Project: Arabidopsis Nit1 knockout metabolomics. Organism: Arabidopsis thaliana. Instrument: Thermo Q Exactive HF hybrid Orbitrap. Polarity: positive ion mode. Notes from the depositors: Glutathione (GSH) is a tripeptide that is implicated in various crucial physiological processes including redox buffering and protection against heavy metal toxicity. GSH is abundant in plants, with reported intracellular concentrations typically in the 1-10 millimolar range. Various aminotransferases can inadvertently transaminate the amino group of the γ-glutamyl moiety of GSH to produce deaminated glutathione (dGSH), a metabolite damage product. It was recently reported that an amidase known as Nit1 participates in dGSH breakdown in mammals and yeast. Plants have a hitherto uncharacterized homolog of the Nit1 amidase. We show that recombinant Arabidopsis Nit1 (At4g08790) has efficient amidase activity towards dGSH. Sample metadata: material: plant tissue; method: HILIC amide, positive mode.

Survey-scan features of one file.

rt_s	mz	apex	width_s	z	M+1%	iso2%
36	92.037	1.3e6	3	1	7	-
40	88.076	3.8e6	3	-	-	-
41	61.040	1.4e6	5	-	-	-
41	130.050	1.3e6	11	-	-	-
41	74.097	6.7e5	7	-	-	-
42	114.092	6.2e5	5	-	-	-
42	124.087	5.8e5	8	-	-	-
43	118.065	1.8e6	27	-	-	-
43	61.040	1.3e6	3	-	-	-
44	74.097	6.7e5	2	-	-	-
45	88.076	3.7e6	2	-	-	-
45	146.981	1.3e6	50	-	-	-
46	124.087	5.9e5	5	-	-	-
46	102.128	3.9e6	25	-	-	-
47	141.001	1.8e6	51	1	7	4
47	135.017	8.3e5	2	-	-	-
48	88.076	3.8e6	2	-	-	-
48	491.293	7.7e5	2	1	28	-
49	144.982	2.9e6	6	-	-	-
50	210.110	5.8e5	3	1	10	-
50	214.080	6.9e5	4	-	-	-
51	92.037	9.1e5	2	-	-	-
52	647.460	1.6e6	2	1	43	10
52	610.185	1.4e6	2	1	56	38
52	708.513	8.0e5	2	1	51	13
52	73.715	5.8e5	2	-	-	-
53	608.525	1.0e6	2	1	44	-
53	419.316	8.0e5	2	-	-	-
53	371.316	7.9e5	2	-	-	-
53	391.285	2.0e6	2	1	27	-
53	403.233	1.7e6	2	1	26	-
53	518.369	1.3e6	2	1	36	-
53	149.023	8.5e5	1	-	-	-
53	554.177	7.9e5	2	1	50	-
53	628.196	7.0e5	2	1	51	37
53	397.236	6.0e5	2	-	-	-
54	385.199	1.5e6	2	1	18	-
54	214.085	1.3e6	9	-	-	-
54	392.301	8.1e5	2	-	-	-
54	371.102	6.7e5	3	1	36	19
54	155.070	2.9e6	2	1	9	-
54	633.919	1.5e6	3	1	17	61
54	616.892	1.4e6	3	1	19	62
54	614.895	1.3e6	3	1	19	-
54	631.922	1.3e6	3	1	17	-
54	229.144	1.3e6	2	1	10	-
54	369.225	1.0e6	2	-	-	-
54	273.170	8.4e5	2	1	15	-
54	91.065	7.1e5	2	-	-	-
54	111.044	6.2e5	2	-	-	-
54	303.217	5.7e5	2	-	-	-
54	612.898	5.6e5	2	-	-	-
55	149.024	4.1e6	2	1	9	-
55	607.292	3.3e6	2	1	47	8
55	229.180	1.8e6	2	1	12	-
55	313.144	1.4e6	2	1	16	-
55	522.892	1.3e6	2	1	12	92
55	205.086	1.3e6	2	-	-	-
55	342.301	1.2e6	2	-	-	-
55	823.854	1.1e6	2	1	25	92
55	343.155	8.0e5	2	1	23	-
55	821.857	7.6e5	2	1	25	-
55	246.207	6.9e5	2	-	-	-
55	248.053	6.6e5	2	-	-	-
55	360.181	6.5e5	2	-	-	-
55	526.886	6.3e5	2	-	-	-
55	520.895	6.2e5	2	-	-	-
55	231.159	6.0e5	2	-	-	-
55	827.849	5.9e5	2	-	-	-
55	163.076	1.2e6	2	-	-	-
55	399.251	1.2e6	2	-	-	-
55	98.984	1.1e6	2	-	-	-
55	326.306	1.0e6	2	-	-	-
55	432.886	9.1e5	2	-	-	-
55	731.851	8.3e5	2	-	-	-
55	291.232	6.7e5	2	-	-	-
55	729.854	6.6e5	2	-	-	-
55	733.848	6.5e5	2	-	-	-
55	305.248	6.5e5	2	-	-	-
55	428.892	5.5e5	3	-	-	-
55	293.248	5.5e5	2	-	-	-
55	284.222	2.3e6	2	-	-	-
55	301.249	1.7e6	2	-	-	-
55	430.889	1.1e6	2	-	-	-
55	240.233	8.9e5	2	-	-	-
55	149.060	6.4e5	2	-	-	-
55	332.150	5.9e5	2	1	16	-
56	298.275	2.7e6	3	1	22	-
56	260.186	6.5e5	2	-	-	-
56	774.383	5.6e5	2	2	77	-
56	270.243	4.4e6	2	1	17	-
56	258.207	1.2e6	3	1	14	-
56	666.835	1.2e6	2	-	-	-
56	256.191	9.7e5	2	-	-	-
56	306.301	9.7e5	2	-	-	-
56	277.128	7.2e5	1	-	-	-
56	289.274	6.6e5	2	-	-	-
56	326.269	5.9e5	2	-	-	-
57	882.434	4.5e6	2	1	45	14
57	208.170	3.6e6	2	1	10	-
57	318.110	2.9e6	2	-	-	-
57	209.154	2.6e6	2	1	13	-
57	364.115	1.9e6	2	-	-	-
57	650.339	1.5e6	2	1	34	-
57	191.143	1.4e6	2	-	-	-
57	348.120	1.4e6	2	-	-	-
57	408.309	1.2e6	2	-	-	-
57	424.283	1.1e6	2	1	19	-
57	218.121	1.1e6	2	-	-	-
57	254.212	1.1e6	2	-	-	-
57	173.133	1.0e6	2	-	-	-
57	272.222	7.5e5	3	-	-	-
57	181.122	6.8e5	3	-	-	-
57	211.133	6.5e5	8	-	-	-
57	292.285	5.9e5	2	-	-	-
57	247.227	4.3e6	2	1	13	-
57	169.122	3.6e6	2	1	8	-
57	187.127	3.0e6	2	-	-	-
57	264.254	2.6e6	2	1	17	-
57	144.982	2.6e6	11	-	-	-
57	209.178	1.5e6	2	-	-	-
57	74.035	1.1e6	2	-	-	-
57	622.307	8.8e5	2	-	-	-
57	687.263	8.2e5	2	-	-	-
57	221.132	7.0e5	2	-	-	-
57	227.128	6.7e5	3	-	-	-
57	114.092	6.1e5	20	-	-	-
57	95.049	6.0e5	3	-	-	-
57	671.290	5.8e5	2	-	-	-
57	183.993	5.7e5	2	-	-	-
58	406.208	4.0e6	3	1	20	-
58	158.154	2.1e6	2	-	-	-
58	354.337	2.0e6	2	1	24	-
58	291.102	1.8e6	2	-	-	-
58	220.097	1.1e6	2	-	-	-
58	202.144	7.2e5	2	-	-	-
58	239.128	4.9e6	2	1	14	-
58	112.556	3.4e6	2	-	-	-
58	163.076	2.8e6	2	-	-	-
58	478.265	2.7e6	2	1	22	-
58	112.559	2.2e6	2	-	-	-
58	494.260	1.4e6	2	-	-	-
58	176.071	9.2e5	2	-	-	-
58	216.160	8.4e5	4	-	-	-
58	342.337	7.4e5	1	-	-	-
58	112.807	7.2e5	2	-	-	-
58	305.212	7.1e5	2	-	-	-
58	308.280	6.7e5	2	-	-	-
58	153.091	6.6e5	5	-	-	-
58	538.287	6.0e5	2	-	-	-
58	242.139	5.9e5	3	-	-	-
58	167.107	5.8e5	4	-	-	-
58	299.259	5.4e5	2	-	-	-
59	332.280	3.0e6	2	1	20	-
59	217.107	2.8e6	2	1	9	-
59	234.134	1.4e6	2	-	-	-
59	191.180	1.4e6	2	-	-	-
59	340.249	1.2e6	2	-	-	-
59	314.306	1.1e6	2	-	-	-
59	172.133	8.7e5	3	-	-	-
59	306.192	7.8e5	2	-	-	-
59	205.097	1.3e6	2	-	-	-
59	278.160	1.1e6	2	-	-	-
59	179.064	8.3e5	2	-	-	-
59	261.134	6.7e5	2	-	-	-
59	169.086	6.3e5	2	-	-	-
59	274.202	6.2e5	3	-	-	-
60	286.274	3.6e6	2	1	21	-
60	322.187	2.2e6	2	1	14	-
60	213.103	1.8e6	2	1	15	-
60	376.306	1.5e6	2	1	22	-
60	582.313	9.0e5	3	-	-	-
60	332.207	7.6e5	2	-	-	-
60	191.082	7.2e5	2	-	-	-
60	422.312	5.8e5	2	-	-	-
60	153.055	5.8e5	2	-	-	-
60	246.170	5.7e5	3	-	-	-
60	235.154	5.5e5	2	-	-	-
60	153.128	1.5e6	2	-	-	-
60	422.375	1.1e6	2	-	-	-
60	92.037	1.1e6	4	-	-	-
60	626.339	7.6e5	3	-	-	-
60	217.163	7.4e5	3	-	-	-
60	228.087	5.6e5	2	-	-	-
60	200.165	5.5e5	3	-	-	-
60	346.259	5.5e5	2	-	-	-
60	171.138	5.4e5	2	-	-	-
60	257.223	4.1e6	2	1	15	-
60	366.213	3.6e6	2	1	17	-
60	116.053	2.4e6	2	-	-	-
60	225.978	1.7e6	2	-	-	-
60	256.228	1.4e6	2	1	13	42
60	201.066	1.4e6	2	-	-	-
60	289.253	1.3e6	2	1	20	-
60	164.056	9.6e5	2	-	-	-
60	197.118	8.4e5	4	-	-	-
60	554.515	8.1e5	2	-	-	-
60	227.977	8.0e5	2	-	-	-
60	300.290	6.3e5	4	-	-	-
61	207.159	3.8e6	3	1	12	-
